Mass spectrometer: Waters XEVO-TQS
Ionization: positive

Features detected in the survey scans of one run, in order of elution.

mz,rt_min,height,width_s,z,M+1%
422.200,9.93,3.3e6,176,-,-
360.234,9.93,2.7e6,136,-,-
422.520,9.93,1.9e6,89,-,-
305.436,9.93,1.3e6,32,-,-
367.211,9.93,1.2e6,25,-,-
422.328,9.98,3.2e6,156,-,-
465.921,9.98,1.9e6,51,-,-
182.007,9.98,1.6e6,38,-,-
465.857,9.98,1.3e6,54,-,-
408.245,9.98,1.3e6,47,-,-
492.678,9.98,1.3e6,54,-,-
395.250,10.04,3.4e6,176,-,-
395.506,10.04,2.5e6,172,-,-
247.116,10.04,1.3e6,32,-,-
182.199,10.04,1.2e6,22,-,-
360.298,10.09,3.0e6,38,-,-
396.018,10.09,1.2e6,19,-,-
423.224,10.09,9.8e5,25,-,-
359.786,10.14,2.0e6,117,-,-
466.241,10.14,1.5e6,118,-,-
162.225,10.14,1.3e6,74,-,-
125.220,10.14,9.2e5,32,-,-
431.738,10.14,8.4e5,22,-,-
358.633,10.20,1.7e6,118,-,-
422.712,10.20,1.6e6,22,-,-
422.776,10.20,1.5e6,156,-,-
563.858,10.20,1.4e6,41,-,-
198.717,10.20,1.2e6,22,-,-
479.043,10.20,9.0e5,19,-,-
423.288,10.25,2.3e6,61,-,-
305.052,10.25,1.8e6,156,-,-
423.032,10.25,1.8e6,41,-,-
360.810,10.25,1.7e6,44,-,-
359.210,10.25,1.6e6,71,-,-
144.939,10.25,1.4e6,28,-,-
370.860,10.25,1.3e6,54,-,-
331.683,10.25,1.3e6,44,-,-
430.009,10.25,1.2e6,55,-,-
303.708,10.25,1.1e6,41,-,-
407.925,10.25,1.1e6,49,-,-
140.393,10.25,1.1e6,35,-,-
674.209,10.25,1.0e6,35,-,-
395.058,10.30,4.7e6,115,-,-
361.386,10.30,2.0e6,25,-,-
333.539,10.30,1.9e6,239,-,-
305.308,10.30,1.6e6,16,-,-
278.549,10.30,1.4e6,25,-,-
371.244,10.30,1.3e6,77,-,-
304.732,10.30,1.3e6,35,-,-
337.188,10.30,1.1e6,96,-,-
492.742,10.30,1.1e6,41,-,-
138.921,10.30,8.0e5,25,-,-
422.264,10.35,3.5e6,109,-,-
394.610,10.35,2.1e6,227,-,-
493.190,10.35,1.3e6,42,-,-
432.058,10.35,1.3e6,63,-,-
423.352,10.35,1.2e6,42,-,-
347.559,10.35,1.2e6,25,-,-
431.866,10.35,1.1e6,28,-,-
359.146,10.41,1.7e6,140,-,-
465.921,10.41,1.6e6,22,-,-
358.761,10.41,1.6e6,93,-,-
366.699,10.41,1.3e6,33,-,-
564.370,10.41,1.2e6,32,-,-
429.625,10.41,1.2e6,22,-,-
337.252,10.41,1.1e6,74,-,-
118.881,10.41,9.8e5,25,-,-
336.868,10.46,1.7e6,61,-,-
366.955,10.46,1.2e6,26,-,-
563.922,10.46,1.2e6,25,-,-
395.186,10.51,3.7e6,104,-,-
304.796,10.51,1.6e6,23,-,-
465.664,10.51,1.6e6,61,-,-
395.570,10.56,2.0e6,23,-,-
359.018,10.56,1.9e6,58,-,-
367.083,10.56,1.2e6,16,-,-
348.199,10.56,1.1e6,26,-,-
564.050,10.56,1.0e6,19,-,-
422.456,10.62,2.3e6,341,-,-
337.316,10.62,1.4e6,16,-,-
199.165,10.62,1.4e6,23,-,-
395.634,10.67,2.0e6,58,-,-
492.998,10.67,1.8e6,36,-,-
432.122,10.67,1.0e6,23,-,-
304.924,10.74,1.6e6,39,-,-
371.308,10.74,1.3e6,39,-,-
492.806,10.74,1.3e6,14,-,-
336.804,10.74,1.2e6,45,-,-
395.314,10.79,3.5e6,181,-,-
466.433,10.79,1.6e6,42,-,-
161.969,10.79,1.4e6,23,-,-
466.305,10.79,1.1e6,55,-,-
466.049,10.85,1.5e6,115,-,-
359.274,10.85,1.4e6,58,-,-
466.113,10.85,1.3e6,42,-,-
360.810,10.85,1.0e6,20,-,-
422.840,10.95,1.9e6,71,-,-
493.318,10.95,1.5e6,35,-,-
422.904,10.95,1.3e6,52,-,-
371.180,10.95,1.2e6,45,-,-
430.073,10.95,9.7e5,33,-,-
421.688,11.01,3.5e6,151,-,-
161.777,11.01,1.4e6,64,-,-
422.648,11.01,1.1e6,26,-,-
304.668,11.06,2.2e6,157,-,-
423.032,11.06,1.3e6,55,-,-
310.173,11.06,8.6e5,33,-,-
422.072,11.11,4.3e6,41,-,-
422.968,11.11,1.4e6,28,-,-
360.938,11.16,2.0e6,61,-,-
465.857,11.16,1.6e6,38,-,-
164.722,11.16,1.4e6,32,-,-
331.683,11.16,1.3e6,39,-,-
144.875,11.16,1.2e6,52,-,-
118.753,11.16,1.0e6,19,-,-
421.752,11.22,3.3e6,96,-,-
165.298,11.22,2.1e6,55,-,-
408.117,11.22,1.3e6,58,-,-
162.097,11.22,1.1e6,49,-,-
371.052,11.27,1.7e6,44,-,-
387.952,11.27,1.7e6,28,-,-
396.210,11.27,1.3e6,35,-,-
303.708,11.27,1.3e6,41,-,-
337.252,11.27,1.2e6,36,-,-
179.318,11.32,3.3e6,19,-,-
333.347,11.32,2.7e6,61,-,-
165.106,11.32,2.1e6,80,-,-
361.002,11.32,1.7e6,116,-,-
164.593,11.32,1.6e6,49,-,-
423.160,11.32,1.5e6,28,-,-
367.083,11.32,1.4e6,19,-,-
305.372,11.32,1.4e6,55,-,-
337.060,11.32,1.3e6,55,-,-
366.955,11.32,1.3e6,22,-,-
371.308,11.32,1.1e6,33,-,-
347.943,11.37,7.5e6,83,-,-
182.007,11.37,2.0e6,93,-,-
360.810,11.37,1.8e6,25,-,-
370.028,11.37,1.5e6,19,-,-
348.263,11.43,7.4e6,45,-,-
347.559,11.43,7.4e6,26,-,-
347.815,11.43,7.3e6,83,-,-
347.751,11.43,7.2e6,77,-,-
348.199,11.43,7.1e6,80,-,-
347.687,11.43,6.4e6,83,-,-
347.623,11.43,5.4e6,90,-,-
199.869,11.43,2.6e6,25,-,-
333.475,11.43,2.3e6,153,-,-
358.890,11.43,2.1e6,185,-,-
349.223,11.43,1.8e6,71,-,-
179.959,11.43,1.2e6,33,-,-
348.007,11.48,7.6e6,93,-,-
347.495,11.48,4.0e6,26,-,-
358.761,11.48,1.9e6,36,-,-
181.495,11.48,1.7e6,45,-,-
124.387,11.48,1.7e6,52,-,-
395.762,11.48,1.6e6,45,-,-
385.904,11.48,1.6e6,33,-,-
370.988,11.48,1.3e6,36,-,-
182.071,11.48,1.2e6,39,-,-
144.683,11.48,1.1e6,39,-,-
370.092,11.48,1.1e6,32,-,-
407.925,11.48,1.0e6,25,-,-
149.932,11.48,1.0e6,26,-,-
395.890,11.48,9.5e5,20,-,-
348.327,11.53,5.6e6,55,-,-
135.911,11.53,2.1e6,71,-,-
348.647,11.53,2.0e6,109,-,-
136.168,11.53,2.0e6,58,-,-
141.097,11.53,1.9e6,124,-,-
369.964,11.53,1.4e6,36,-,-
423.096,11.53,1.3e6,49,-,-
369.580,11.53,1.1e6,36,-,-
348.391,11.58,3.1e6,102,-,-
200.061,11.58,2.5e6,93,-,-
348.455,11.58,2.1e6,121,-,-
136.040,11.58,2.0e6,137,-,-
164.786,11.58,1.8e6,87,-,-
348.775,11.58,1.6e6,42,-,-
164.658,11.58,1.5e6,42,-,-
370.924,11.58,1.5e6,49,-,-
361.258,11.58,1.4e6,39,-,-
161.649,11.58,1.3e6,26,-,-
164.145,11.58,1.2e6,23,-,-
359.210,11.58,1.1e6,23,-,-
336.804,11.58,9.5e5,20,-,-
198.845,11.66,4.4e6,58,-,-
198.973,11.66,3.2e6,131,-,-
182.135,11.66,2.2e6,49,-,-
97.561,11.66,2.2e6,96,-,-
421.624,11.66,2.2e6,219,-,-
165.234,11.66,1.7e6,45,-,-
385.968,11.66,1.4e6,30,-,-
247.308,11.66,1.2e6,36,-,-
256.590,11.66,1.2e6,33,-,-
180.535,11.71,4.3e6,61,-,-
139.113,11.71,3.9e6,64,-,-
138.921,11.71,3.6e6,102,-,-
395.442,11.71,3.1e6,45,-,-
136.296,11.71,2.6e6,9,-,-
